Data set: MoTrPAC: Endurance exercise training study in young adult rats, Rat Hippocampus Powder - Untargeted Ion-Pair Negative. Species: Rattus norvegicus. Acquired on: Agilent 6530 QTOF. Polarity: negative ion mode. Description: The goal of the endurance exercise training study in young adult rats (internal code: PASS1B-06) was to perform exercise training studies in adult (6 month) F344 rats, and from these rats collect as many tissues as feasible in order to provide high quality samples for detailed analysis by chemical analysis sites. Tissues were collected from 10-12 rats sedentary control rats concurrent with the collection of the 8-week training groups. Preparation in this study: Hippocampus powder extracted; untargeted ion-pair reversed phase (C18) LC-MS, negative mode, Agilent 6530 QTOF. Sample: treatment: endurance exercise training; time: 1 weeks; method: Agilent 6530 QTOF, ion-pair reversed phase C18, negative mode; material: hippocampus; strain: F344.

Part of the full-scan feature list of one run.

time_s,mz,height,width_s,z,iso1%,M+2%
626,809.035,1.2e3,7,-,-,-
626,69.996,1.2e3,8,-,-,-
626,97.355,1.2e3,6,-,-,-
627,69.993,1.7e3,7,-,-,-
627,849.057,1.4e3,9,-,-,-
627,97.450,1.2e3,6,-,-,-
627,70.164,1.2e3,8,-,-,-
627,67.997,1.2e3,7,-,-,-
628,404.013,1.6e3,8,-,-,-
629,1114.210,5.2e3,4,1,58,-
630,1136.192,3.6e3,5,-,-,-
630,687.106,3.1e3,7,-,-,-
630,237.009,1.2e3,6,-,-,-
630,1180.150,1.1e3,4,1,67,-
631,671.207,1.7e3,5,1,51,-
632,569.027,3.6e3,7,-,-,-
633,830.190,4.2e3,4,1,32,-
633,695.282,2.9e3,6,1,44,-
633,1007.047,1.3e3,8,1,54,-
633,939.999,1.3e3,7,-,-,-
634,795.261,3.8e3,6,1,60,27
634,1013.058,3.2e3,4,-,-,-
634,654.004,2.8e3,6,-,-,-
634,1081.379,2.7e3,4,1,62,-
634,937.150,2.6e3,6,1,49,-
634,874.150,2.1e3,6,-,-,-
634,515.090,1.7e3,7,1,30,-
634,512.116,1.6e3,8,1,26,-
635,61.989,4.4e3,6,-,-,-
635,509.141,4.1e3,7,1,22,-
635,798.235,2.1e3,5,1,56,26
635,591.144,1.6e3,7,1,46,-
635,738.981,1.5e3,5,-,-,-
635,1056.991,1.4e3,5,-,-,-
635,959.133,1.2e3,7,1,87,-
635,588.033,1.1e3,6,-,-,-
637,410.142,1.5e3,10,-,-,-
637,1086.056,1.3e3,5,-,-,-
638,685.987,1.8e3,7,1,35,-
638,645.012,1.2e3,7,-,-,-
638,631.954,1.1e3,12,-,-,-
639,622.991,5.1e3,7,1,32,-
639,686.032,2.3e3,5,-,-,-
639,707.969,2.3e3,6,-,-,-
639,792.948,1.8e3,5,-,-,-
639,877.923,1.3e3,6,-,-,-
639,708.123,4.8e3,6,1,30,12
639,793.098,2.0e3,7,-,-,-
639,771.118,1.9e3,5,-,-,-
639,878.078,1.5e3,5,-,-,-
641,533.175,1.7e3,6,-,-,-
642,521.984,4.9e3,15,1,22,-
642,891.110,3.0e3,6,1,42,-
642,828.114,2.3e3,7,1,36,-
642,771.072,1.9e3,6,-,-,-
642,463.114,1.2e3,9,-,-,-
643,1013.191,3.4e3,6,1,38,-
643,976.087,2.2e3,5,-,-,-
643,869.127,2.2e3,6,-,-,-
643,1035.173,1.5e3,6,1,59,-
644,910.118,1.4e3,7,-,-,-
645,482.962,2.0e3,11,-,-,-
645,504.943,1.4e3,6,-,-,-
646,621.038,3.9e3,7,1,24,-
646,1127.202,1.3e3,5,1,58,-
646,191.021,1.3e3,8,-,-,-
646,1096.582,1.2e3,6,1,76,-
647,638.031,4.3e3,7,1,24,15
647,865.027,1.6e3,9,-,-,-
647,1149.183,1.5e3,4,-,-,-
647,826.013,1.5e3,5,-,-,-
648,707.077,4.0e3,5,1,29,12
648,302.052,3.8e3,7,-,-,-
648,1028.147,3.6e3,5,1,48,-
648,1050.128,2.1e3,5,-,-,-
648,729.060,1.6e3,6,-,-,-
648,667.125,1.2e3,6,-,-,-
648,1072.112,1.2e3,5,-,-,-
649,1192.089,4.7e3,6,1,47,-
649,1006.165,4.6e3,5,1,39,-
649,342.044,2.1e3,6,-,-,-
649,432.126,1.7e3,5,-,-,-
649,1170.113,1.5e3,6,1,71,-
649,879.972,1.4e3,5,-,-,-
650,893.003,4.1e3,8,1,19,-
650,755.074,4.0e3,6,1,21,-
650,827.056,2.0e3,8,-,-,-
650,419.987,1.8e3,7,-,-,-
650,776.111,1.7e3,9,-,-,-
650,427.023,1.3e3,10,-,-,-
650,777.055,1.2e3,7,-,-,-
651,1087.132,2.2e3,6,1,54,-
651,914.985,1.5e3,9,-,-,-
651,587.979,1.3e3,9,-,-,-
652,558.900,1.6e3,13,-,-,-
652,625.940,1.4e3,7,-,-,-
652,886.991,1.2e3,8,-,-,-
653,603.957,2.1e3,7,-,-,-
653,561.909,1.3e3,9,-,-,-
653,621.925,1.3e3,12,-,-,-
653,1068.907,1.3e3,6,-,-,-
653,788.047,1.3e3,9,-,-,-
654,612.948,4.1e3,11,1,24,-
654,1072.918,2.3e3,4,-,-,-
654,1065.900,2.1e3,7,1,36,-
654,1122.893,1.3e3,9,-,-,-
654,1094.900,1.2e3,4,-,-,-
654,1090.886,1.1e3,6,-,-,-
655,1078.930,3.9e3,10,1,26,15
655,549.952,2.7e3,10,-,-,-
655,1100.911,2.3e3,5,1,33,-
655,634.930,2.0e3,12,-,-,-
655,1050.944,1.8e3,9,1,67,-
655,739.203,1.8e3,10,1,48,-
655,1028.977,1.2e3,9,-,-,-
656,768.180,1.3e3,8,-,-,-
658,674.029,2.2e3,6,-,-,-
658,719.907,1.9e3,10,-,-,-
658,812.144,1.2e3,5,-,-,-
658,824.181,1.1e3,13,-,-,-
662,663.047,1.8e3,6,-,-,-
662,662.218,1.4e3,7,1,34,-
672,178.978,3.8e3,7,-,-,-
672,194.989,3.2e3,6,-,-,-
672,459.193,1.2e3,5,-,-,-
673,132.924,3.3e3,13,-,-,-
673,84.991,1.9e3,11,-,-,-
673,443.182,1.9e3,7,-,-,-
673,131.945,1.6e3,12,-,-,-
674,112.986,2.4e3,9,-,-,-
675,1146.068,2.8e3,8,1,38,22
675,535.084,1.5e3,5,-,-,-
676,115.921,1.8e3,51,-,-,-
676,838.127,1.2e3,7,-,-,-
676,379.297,1.1e3,9,-,-,-
677,1159.103,4.5e3,7,1,45,22
677,241.011,1.7e3,9,-,-,-
680,327.196,4.4e3,34,1,20,-
681,1106.276,1.5e3,7,-,-,-
681,886.061,1.5e3,7,-,-,-
681,892.072,1.5e3,8,-,-,-
681,1182.634,1.3e3,4,2,96,-
681,722.340,1.3e3,6,2,83,-
682,982.023,2.4e3,9,-,-,-
682,930.024,1.8e3,9,-,-,-
682,908.044,1.5e3,7,-,-,-
682,1193.623,1.2e3,4,-,-,-
683,999.319,2.0e3,9,-,-,-
683,889.030,1.6e3,5,-,-,-
683,1015.004,1.3e3,7,1,31,-
688,915.077,4.9e3,6,1,25,12
688,937.059,4.5e3,7,1,37,19
688,1022.036,3.0e3,7,1,50,-
688,1107.014,2.7e3,9,1,31,17
688,100.934,2.1e3,15,-,-,-
688,1191.992,1.4e3,7,1,44,-
689,1041.331,1.6e3,6,1,41,-
690,1055.347,1.6e3,5,1,45,25
690,339.302,1.5e3,10,-,-,-
690,913.914,1.3e3,4,2,83,-
691,399.323,2.8e3,8,-,-,-
692,366.267,3.8e3,8,-,-,-
692,402.297,2.9e3,9,-,-,-
692,161.914,1.4e3,16,-,-,-
693,366.264,4.5e3,6,1,33,-
693,372.215,3.9e3,7,1,24,-
693,910.149,2.7e3,7,1,29,-
693,226.995,1.8e3,26,-,-,-
693,369.239,1.3e3,4,-,-,-
696,612.251,2.1e3,7,-,-,-
696,377.190,1.3e3,10,-,-,-
697,116.928,1.3e3,12,-,-,-
699,477.184,3.3e3,6,1,25,-
700,168.990,3.0e3,7,-,-,-
705,571.855,1.7e3,44,-,-,-
705,161.914,1.3e3,16,-,-,-
705,825.296,1.3e3,7,1,51,-
708,822.133,1.3e3,7,-,-,-
709,357.312,2.2e3,7,1,19,-
709,259.000,1.9e3,7,-,-,-
712,485.334,1.4e3,12,-,-,-
713,180.990,1.6e3,14,-,-,-
715,339.302,3.9e3,10,1,38,-
715,808.597,1.3e3,26,-,-,-
717,509.190,1.4e3,9,-,-,-
718,244.986,2.8e3,11,-,-,-
720,826.787,2.1e3,34,-,-,-
720,401.899,2.0e3,23,-,-,-
720,1081.719,1.9e3,34,-,-,-
720,343.261,1.2e3,13,-,-,-
724,1166.697,1.5e3,24,-,-,-
725,911.764,2.4e3,28,-,-,-
725,996.741,1.9e3,38,-,-,-
725,316.921,1.9e3,19,-,-,-
726,656.832,2.2e3,20,-,-,-
726,357.312,1.5e3,12,-,-,-
727,432.272,3.1e3,9,-,-,-
727,836.150,2.2e3,7,1,41,-
727,741.810,2.1e3,39,-,-,-
728,1141.343,3.7e3,7,1,65,44
728,486.876,1.8e3,43,-,-,-
729,1163.324,2.6e3,6,1,54,-
730,59.015,3.6e3,12,-,-,-
732,469.028,2.3e3,9,-,-,-
732,551.032,1.8e3,9,-,-,-
732,554.008,1.5e3,5,-,-,-
732,595.994,1.3e3,5,-,-,-
732,636.009,1.1e3,7,-,-,-
733,472.004,2.4e3,8,-,-,-
734,955.973,2.5e3,4,1,24,27
734,1062.020,1.5e3,5,-,-,-
734,390.001,1.3e3,12,-,-,-
735,545.016,2.6e3,13,1,31,29
735,1033.988,2.5e3,5,-,-,-
735,547.991,2.1e3,12,-,-,-
735,217.003,1.8e3,13,-,-,-
735,389.241,1.6e3,10,-,-,-
736,463.013,3.9e3,12,-,-,-
736,276.992,1.3e3,16,-,-,-
736,119.036,1.2e3,14,-,-,-
736,671.982,1.2e3,15,-,-,-
737,539.000,2.4e3,8,-,-,-
737,627.020,2.2e3,13,-,-,-
737,505.002,2.1e3,19,1,34,-
737,374.993,1.5e3,7,-,-,-
737,589.979,1.4e3,15,-,-,-
737,219.978,1.4e3,10,-,-,-
737,621.005,1.4e3,12,-,-,-
737,507.975,1.3e3,19,-,-,-
737,669.006,1.3e3,9,-,-,-
738,225.926,2.8e3,20,-,-,-
738,587.005,2.2e3,14,-,-,-
738,430.329,2.1e3,10,-,-,-
738,381.010,1.9e3,18,-,-,-
738,820.771,1.2e3,17,-,-,-
738,383.984,1.2e3,18,-,-,-
738,456.994,1.2e3,10,1,44,-
738,662.994,1.1e3,10,-,-,-
738,592.951,1.1e3,23,-,-,-
739,498.984,1.4e3,7,-,-,-
739,629.994,1.3e3,16,-,-,-
739,744.996,1.3e3,10,-,-,-
739,703.004,1.1e3,10,-,-,-
740,422.998,1.5e3,19,-,-,-
740,580.987,1.4e3,13,-,-,-
741,465.987,2.0e3,16,-,-,-
741,395.882,1.1e3,6,-,-,-
743,990.721,1.2e3,9,-,-,-
744,1181.373,1.3e3,6,1,63,42
747,414.261,2.6e3,8,-,-,-
749,911.472,1.1e3,6,1,62,-
755,327.196,1.7e3,19,-,-,-
758,512.270,2.6e3,6,-,-,-
758,905.748,1.2e3,24,-,-,-
761,551.038,1.2e3,14,-,-,-
761,484.376,1.2e3,8,-,-,-
762,593.029,1.2e3,12,-,-,-
764,595.996,1.1e3,8,-,-,-
767,659.041,1.2e3,7,-,-,-
767,703.042,1.2e3,8,-,-,-
767,653.029,1.2e3,20,-,-,-
767,645.035,1.1e3,15,-,-,-
767,621.024,1.1e3,8,-,-,-
768,647.035,1.1e3,9,-,-,-
770,689.028,1.4e3,10,-,-,-
770,623.045,1.1e3,14,-,-,-
771,431.288,1.6e3,7,-,-,-
771,596.002,1.5e3,13,-,-,-
771,474.233,1.3e3,5,-,-,-
771,547.033,1.2e3,12,-,-,-
772,531.025,1.4e3,19,-,-,-
772,661.026,1.3e3,17,-,-,-
773,565.034,1.6e3,16,-,-,-
773,400.244,1.2e3,8,-,-,-
774,597.014,1.1e3,7,-,-,-
775,511.021,1.4e3,37,-,-,-
775,677.028,1.4e3,13,-,-,-
775,731.040,1.2e3,6,1,52,-
775,755.027,1.2e3,9,-,-,-
775,161.914,1.2e3,12,-,-,-
775,625.035,1.2e3,8,-,-,-
776,511.025,1.4e3,32,-,-,-
776,849.039,1.4e3,12,-,-,-
776,561.032,1.2e3,15,-,-,-
776,807.037,1.2e3,7,-,-,-
777,761.021,1.4e3,6,-,-,-
777,737.044,1.3e3,6,-,-,-
777,555.020,1.2e3,20,-,-,-
777,559.030,1.2e3,5,-,-,-
777,582.029,1.1e3,37,-,-,-
778,657.030,1.6e3,18,-,-,-
778,775.040,1.5e3,8,-,-,-
778,663.043,1.4e3,10,-,-,-
778,525.022,1.2e3,18,-,-,-
778,753.034,1.2e3,17,-,-,-
779,741.040,1.6e3,16,-,-,-
779,655.044,1.6e3,9,-,-,-
779,805.039,1.4e3,15,-,-,-
779,819.032,1.2e3,13,-,-,-
780,558.329,2.2e3,6,1,38,-
780,675.034,1.6e3,11,-,-,-
780,605.036,1.6e3,15,-,-,-
780,555.354,1.4e3,6,-,-,-
780,519.026,1.2e3,14,-,-,-
780,859.040,1.1e3,11,-,-,-
780,535.028,1.1e3,12,-,-,-
781,563.024,1.6e3,25,-,-,-
781,661.045,1.4e3,9,-,-,-
782,641.030,1.7e3,16,-,-,-
782,621.032,1.6e3,7,-,-,-
782,505.015,1.6e3,8,-,-,-
782,713.037,1.5e3,14,-,-,-
782,611.034,1.5e3,19,-,-,-
782,847.041,1.2e3,18,-,-,-
782,527.028,1.2e3,7,-,-,-
783,741.034,2.2e3,8,-,-,-
783,387.026,2.1e3,48,-,-,-
783,651.028,1.7e3,8,-,-,-
783,685.037,1.4e3,22,-,-,-
783,589.038,1.3e3,18,-,-,-
783,823.046,1.3e3,6,-,-,-
784,669.035,2.2e3,24,1,52,72
784,469.029,2.2e3,79,-,-,-
784,777.031,1.7e3,15,-,-,-
784,757.031,1.6e3,16,1,51,-
784,681.022,1.6e3,15,-,-,-
784,851.049,1.1e3,12,-,-,-
785,791.033,2.2e3,11,-,-,-
785,496.274,1.9e3,4,-,-,-
785,725.040,1.7e3,16,1,61,-
785,837.037,1.4e3,12,-,-,-
785,487.018,1.4e3,41,-,-,-
785,639.034,1.3e3,4,-,-,-
786,401.338,1.9e3,10,-,-,-
786,739.032,1.9e3,17,-,-,-
786,385.270,1.8e3,7,-,-,-
786,625.027,1.8e3,20,-,-,-
786,593.037,1.8e3,18,-,-,-
786,859.038,1.7e3,9,-,-,-
786,785.045,1.6e3,15,-,-,-
786,825.040,1.4e3,17,-,-,-
786,567.025,1.3e3,12,-,-,-
786,923.049,1.2e3,10,-,-,-
786,887.051,1.1e3,9,-,-,-
787,729.037,2.0e3,7,-,-,-
787,819.047,1.4e3,14,-,-,-
787,857.043,1.4e3,17,-,-,-
787,823.035,1.4e3,5,-,-,-
787,557.022,1.2e3,8,-,-,-
788,505.007,1.9e3,15,-,-,-
788,799.037,1.7e3,16,-,-,-
788,575.030,1.7e3,16,-,-,-
788,869.040,1.3e3,11,-,-,-
789,693.032,2.2e3,26,-,-,-
789,655.031,2.1e3,10,-,-,-
789,657.033,2.0e3,7,-,-,-
789,143.992,1.7e3,7,-,-,-
789,554.007,1.6e3,40,-,-,-
789,571.028,1.2e3,35,-,-,-
789,578.040,1.2e3,11,-,-,-
789,967.047,1.1e3,31,-,-,-
790,356.172,4.5e3,7,-,-,-
790,378.154,3.1e3,6,-,-,-
790,771.041,2.1e3,14,-,-,-
790,649.041,1.8e3,14,-,-,-
790,659.032,1.7e3,26,-,-,-
790,911.057,1.3e3,13,-,-,-
790,907.051,1.1e3,9,-,-,-
791,293.176,3.8e3,6,-,-,-
791,375.179,2.4e3,7,-,-,-
791,585.030,1.4e3,15,-,-,-
791,903.048,1.3e3,15,-,-,-
791,460.156,1.2e3,5,-,-,-
792,601.035,2.9e3,19,-,-,-
792,683.034,2.4e3,18,-,-,-
792,751.041,2.3e3,23,-,-,-
792,777.047,2.0e3,11,-,-,-
792,791.048,1.8e3,9,-,-,-
792,839.041,1.7e3,13,-,-,-
792,587.026,1.7e3,5,-,-,-
792,863.047,1.6e3,16,-,-,-
792,589.031,1.4e3,6,-,-,-
792,457.182,1.2e3,6,-,-,-
792,664.037,1.2e3,12,-,-,-
792,531.023,1.1e3,28,-,-,-
793,551.030,2.4e3,44,-,-,-
793,793.044,2.4e3,22,-,-,-
793,601.022,2.1e3,8,-,-,-
793,815.050,2.1e3,5,-,-,-
793,681.031,1.8e3,8,-,-,-
793,823.052,1.8e3,6,-,-,-
793,607.035,1.6e3,12,-,-,-
793,949.062,1.2e3,41,-,-,-
793,728.031,1.1e3,9,-,-,-
794,613.028,2.4e3,23,-,-,-
794,637.033,2.1e3,24,-,-,-
794,679.045,2.1e3,8,-,-,-
794,583.024,1.7e3,14,-,-,-
794,579.029,1.6e3,31,-,-,-
794,390.001,1.4e3,42,-,-,-
